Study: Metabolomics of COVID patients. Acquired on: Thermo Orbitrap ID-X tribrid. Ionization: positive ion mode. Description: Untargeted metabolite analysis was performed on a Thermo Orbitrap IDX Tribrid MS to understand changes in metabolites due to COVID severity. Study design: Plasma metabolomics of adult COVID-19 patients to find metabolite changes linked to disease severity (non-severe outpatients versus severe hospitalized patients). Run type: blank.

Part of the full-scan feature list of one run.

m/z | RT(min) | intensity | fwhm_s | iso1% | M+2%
70.9806 | 13.17 | 3.0e6 | 4 | - | -
102.9704 | 13.17 | 8.0e5 | 86 | - | -
106.9639 | 13.18 | 1.9e6 | 4 | - | -
179.1065 | 13.19 | 1.6e5 | 8 | - | -
119.0190 | 13.20 | 2.8e6 | 6 | - | -
90.9488 | 13.20 | 3.3e5 | 27 | - | -
332.2433 | 13.21 | 1.5e5 | 35 | - | -
241.0294 | 13.21 | 1.4e5 | 62 | - | -
118.9638 | 13.22 | 1.2e6 | 4 | - | -
294.9200 | 13.22 | 4.4e5 | 152 | - | -
322.2227 | 13.22 | 1.4e5 | 27 | - | -
132.9584 | 13.24 | 2.1e6 | 12 | - | -
87.0818 | 13.24 | 1.7e5 | 16 | - | -
193.0835 | 13.25 | 5.6e5 | 103 | - | -
120.9794 | 13.26 | 3.0e6 | 56 | - | -
223.0942 | 13.27 | 6.3e5 | 222 | - | -
409.2197 | 13.27 | 1.4e5 | 33 | - | -
106.9639 | 13.28 | 1.7e6 | 4 | - | -
102.0093 | 13.29 | 1.5e6 | 2 | - | -
122.9749 | 13.29 | 1.0e6 | 3 | - | -
179.1065 | 13.30 | 1.7e5 | 5 | - | -
211.0578 | 13.30 | 2.1e5 | 10 | - | -
139.0754 | 13.30 | 2.0e5 | 10 | - | -
102.0093 | 13.34 | 1.7e6 | 3 | - | -
229.0683 | 13.34 | 1.4e5 | 13 | - | -
241.1435 | 13.35 | 1.9e5 | 14 | - | -
179.1066 | 13.35 | 1.8e5 | 5 | - | -
104.9482 | 13.37 | 1.0e6 | 6 | - | -
118.9791 | 13.38 | 2.1e6 | 2 | - | -
139.0753 | 13.38 | 1.7e5 | 2 | - | -
354.3731 | 13.38 | 1.7e5 | 7 | - | -
205.0858 | 13.38 | 1.5e5 | 15 | - | -
106.9639 | 13.39 | 1.7e6 | 5 | - | -
211.1329 | 13.40 | 1.8e5 | 20 | - | -
104.9482 | 13.41 | 1.0e6 | 3 | - | -
118.9638 | 13.42 | 1.3e6 | 3 | - | -
106.9639 | 13.42 | 1.8e6 | 2 | - | -
73.0650 | 13.44 | 8.8e5 | 14 | - | -
193.1311 | 13.45 | 2.0e5 | 20 | - | -
241.1436 | 13.45 | 1.8e5 | 9 | - | -
217.1199 | 13.45 | 1.7e5 | 9 | - | -
118.9639 | 13.48 | 1.2e6 | 6 | - | -
139.0753 | 13.48 | 1.7e5 | 7 | - | -
106.9639 | 13.49 | 1.9e6 | 5 | - | -
134.9965 | 13.49 | 1.2e6 | 16 | - | -
245.0508 | 13.49 | 1.5e5 | 29 | - | -
118.9791 | 13.51 | 2.2e6 | 8 | - | -
144.9809 | 13.51 | 1.2e6 | 77 | - | -
183.1016 | 13.51 | 2.5e5 | 22 | - | -
132.9584 | 13.52 | 2.3e6 | 23 | - | -
279.1932 | 13.52 | 1.4e5 | 18 | - | -
427.3781 | 13.53 | 1.5e5 | 10 | - | -
70.9808 | 13.53 | 2.8e6 | 3 | - | -
88.9912 | 13.53 | 4.4e5 | 71 | - | -
106.9639 | 13.58 | 1.7e6 | 3 | - | -
179.1064 | 13.59 | 1.5e5 | 7 | - | -
229.0384 | 13.59 | 1.4e5 | 20 | - | -
118.9638 | 13.60 | 1.3e6 | 4 | - | -
104.9483 | 13.60 | 9.4e5 | 9 | - | -
116.9880 | 13.60 | 5.1e5 | 9 | - | -
87.0816 | 13.61 | 1.4e5 | 9 | - | -
139.0753 | 13.63 | 1.7e5 | 6 | - | -
70.9806 | 13.63 | 3.2e6 | 19 | - | -
118.9791 | 13.63 | 2.1e6 | 4 | - | -
183.1016 | 13.63 | 2.2e5 | 27 | - | -
106.9639 | 13.64 | 1.7e6 | 4 | - | -
211.1329 | 13.64 | 1.7e5 | 7 | - | -
241.1434 | 13.65 | 1.9e5 | 4 | - | -
106.0406 | 13.65 | 1.7e5 | 28 | - | -
227.1280 | 13.66 | 1.7e5 | 6 | - | -
120.1020 | 13.67 | 1.6e6 | 22 | - | -
118.9639 | 13.68 | 1.2e6 | 3 | - | -
214.9888 | 13.68 | 1.4e5 | 32 | - | -
241.1437 | 13.69 | 1.4e5 | 4 | - | -
122.9749 | 13.69 | 1.1e6 | 5 | - | -
179.1065 | 13.69 | 1.4e5 | 4 | - | -
132.9584 | 13.74 | 2.0e6 | 2 | - | -
106.9639 | 13.75 | 1.7e6 | 2 | - | -
151.0452 | 13.75 | 2.6e5 | 53 | - | -
132.9583 | 13.76 | 2.1e6 | 2 | - | -
122.9749 | 13.76 | 1.1e6 | 14 | - | -
232.9639 | 13.77 | 1.4e5 | 16 | - | -
179.1066 | 13.77 | 1.4e5 | 3 | - | -
106.9639 | 13.79 | 1.8e6 | 7 | - | -
139.0753 | 13.79 | 1.9e5 | 8 | - | -
127.0754 | 13.79 | 1.6e5 | 11 | - | -
118.9639 | 13.81 | 1.3e6 | 5 | - | -
88.0759 | 13.81 | 4.2e5 | 150 | - | -
147.0139 | 13.81 | 1.7e5 | 4 | - | -
119.0190 | 13.81 | 3.0e6 | 35 | - | -
105.0398 | 13.81 | 9.4e5 | 73 | - | -
179.1066 | 13.81 | 1.6e5 | 5 | - | -
135.0322 | 13.82 | 1.2e6 | 166 | - | -
87.0293 | 13.82 | 2.4e5 | 52 | - | -
118.9791 | 13.83 | 2.3e6 | 7 | - | -
101.0963 | 13.83 | 1.2e6 | 11 | - | -
211.1330 | 13.84 | 2.1e5 | 15 | - | -
238.1132 | 13.87 | 1.7e5 | 14 | - | -
179.0679 | 13.87 | 1.5e5 | 27 | - | -
193.0471 | 13.87 | 3.2e5 | 171 | - | -
102.9704 | 13.88 | 7.0e5 | 9 | - | -
121.0166 | 13.88 | 4.8e5 | 144 | - | -
102.0093 | 13.89 | 1.8e6 | 6 | - | -
104.9483 | 13.90 | 9.6e5 | 6 | - | -
205.0858 | 13.91 | 1.6e5 | 18 | - | -
117.9822 | 13.91 | 1.4e5 | 13 | - | -
118.9639 | 13.92 | 1.2e6 | 5 | - | -
179.1064 | 13.93 | 1.4e5 | 5 | - | -
73.0650 | 13.93 | 9.3e5 | 55 | - | -
211.1328 | 13.94 | 1.6e5 | 3 | - | -
70.9807 | 13.95 | 2.6e6 | 4 | - | -
118.9791 | 13.96 | 2.0e6 | 6 | - | -
139.0753 | 13.97 | 1.8e5 | 6 | - | -
106.9639 | 13.99 | 1.7e6 | 2 | - | -
119.0190 | 13.99 | 3.1e6 | 8 | - | -
211.1325 | 13.99 | 1.8e5 | 2 | - | -
297.1675 | 13.99 | 1.4e5 | 21 | - | -
139.0752 | 14.00 | 1.5e5 | 2 | - | -
281.2476 | 14.00 | 1.4e5 | 7 | - | -
149.0961 | 14.00 | 1.4e5 | 6 | - | -
106.9639 | 14.01 | 1.8e6 | 6 | - | -
103.0061 | 14.01 | 1.8e6 | 20 | - | -
118.9639 | 14.01 | 1.3e6 | 6 | - | -
129.0034 | 14.01 | 2.9e5 | 83 | - | -
595.4700 | 14.02 | 1.5e5 | 17 | - | -
90.9488 | 14.03 | 3.1e5 | 9 | - | -
157.0835 | 14.03 | 1.9e5 | 51 | - | -
102.9704 | 14.03 | 7.9e5 | 10 | - | -
134.0354 | 14.04 | 9.8e5 | 154 | 12 | -
107.0374 | 14.04 | 1.6e5 | 85 | - | -
119.0191 | 14.05 | 3.4e6 | 3 | - | -
132.9584 | 14.05 | 2.4e6 | 18 | - | -
120.1020 | 14.05 | 1.7e6 | 18 | - | -
70.9807 | 14.05 | 3.0e6 | 3 | - | -
118.9639 | 14.05 | 1.1e6 | 2 | - | -
104.9483 | 14.05 | 9.1e5 | 6 | - | -
68.9824 | 14.06 | 6.6e5 | 131 | - | -
73.0137 | 14.06 | 5.9e5 | 108 | - | -
174.1278 | 14.07 | 2.8e5 | 40 | - | -
293.1514 | 14.07 | 2.1e5 | 26 | - | -
179.1067 | 14.07 | 1.4e5 | 8 | - | -
102.0100 | 14.08 | 1.5e6 | 2 | - | -
167.0679 | 14.08 | 2.3e5 | 66 | - | -
139.0754 | 14.09 | 1.8e5 | 8 | - | -
136.9542 | 14.09 | 2.4e6 | 8 | - | -
104.9483 | 14.09 | 9.3e5 | 7 | - | -
120.0198 | 14.09 | 4.5e5 | 124 | - | -
183.1016 | 14.09 | 2.2e5 | 8 | - | -
161.0295 | 14.10 | 2.6e5 | 52 | - | -
106.9639 | 14.12 | 2.1e6 | 3 | - | -
118.9437 | 14.12 | 6.7e5 | 45 | - | -
119.0191 | 14.12 | 3.1e6 | 15 | - | -
70.9808 | 14.12 | 2.9e6 | 4 | - | -
144.9809 | 14.17 | 1.2e6 | 36 | - | -
139.0754 | 14.17 | 1.4e5 | 4 | - | -
149.0122 | 14.18 | 2.6e6 | 36 | - | -
88.9912 | 14.18 | 4.6e5 | 8 | - | -
134.9966 | 14.20 | 1.7e6 | 30 | - | -
102.9704 | 14.20 | 1.0e6 | 7 | - | -
104.9483 | 14.21 | 1.0e6 | 2 | - | -
88.9912 | 14.22 | 5.8e5 | 2 | - | -
132.9584 | 14.23 | 2.7e6 | 11 | - | -
108.9594 | 14.24 | 8.0e5 | 39 | - | -
102.9705 | 14.26 | 1.7e6 | 3 | - | -
130.9653 | 14.26 | 6.8e5 | 6 | - | -
179.1067 | 14.26 | 1.4e5 | 12 | - | -
104.9483 | 14.26 | 1.1e6 | 3 | - | -
118.9437 | 14.26 | 7.7e5 | 6 | - | -
216.9508 | 14.26 | 1.6e5 | 10 | - | -
134.9966 | 14.27 | 2.7e6 | 5 | - | -
144.9809 | 14.27 | 2.7e6 | 6 | - | -
88.9912 | 14.27 | 8.8e5 | 3 | - | -
198.9402 | 14.27 | 4.9e5 | 21 | 13 | -
162.9915 | 14.27 | 4.2e5 | 7 | - | -
230.9664 | 14.28 | 7.4e5 | 23 | - | -
188.9184 | 14.28 | 3.0e5 | 3 | - | -
259.0491 | 14.28 | 1.7e5 | 15 | - | -
122.9750 | 14.29 | 1.3e6 | 17 | - | -
171.0331 | 14.29 | 2.7e5 | 15 | - | -
89.9612 | 14.30 | 8.7e5 | 124 | - | -
193.0173 | 14.30 | 1.6e5 | 12 | - | -
118.9639 | 14.30 | 1.7e6 | 11 | - | -
134.9966 | 14.31 | 2.9e6 | 3 | - | -
102.9705 | 14.31 | 2.0e6 | 3 | - | -
117.9894 | 14.31 | 1.6e6 | 3 | - | -
185.0122 | 14.31 | 1.6e5 | 17 | - | -
339.2715 | 14.31 | 1.5e5 | 12 | - | -
215.9212 | 14.32 | 2.4e5 | 13 | - | -
187.0279 | 14.32 | 2.4e5 | 15 | - | -
271.0490 | 14.32 | 1.7e5 | 13 | - | -
144.9809 | 14.32 | 3.2e6 | 3 | - | -
119.0190 | 14.32 | 1.3e6 | 2 | - | -
88.9912 | 14.32 | 1.0e6 | 3 | - | -
162.9914 | 14.32 | 4.8e5 | 4 | - | -
255.0541 | 14.32 | 1.8e5 | 19 | - | -
287.0805 | 14.32 | 1.5e5 | 16 | - | -
106.9639 | 14.33 | 2.9e6 | 10 | - | -
104.9483 | 14.33 | 1.5e6 | 3 | - | -
88.9686 | 14.33 | 1.4e6 | 4 | - | -
232.9283 | 14.33 | 7.4e5 | 15 | - | -
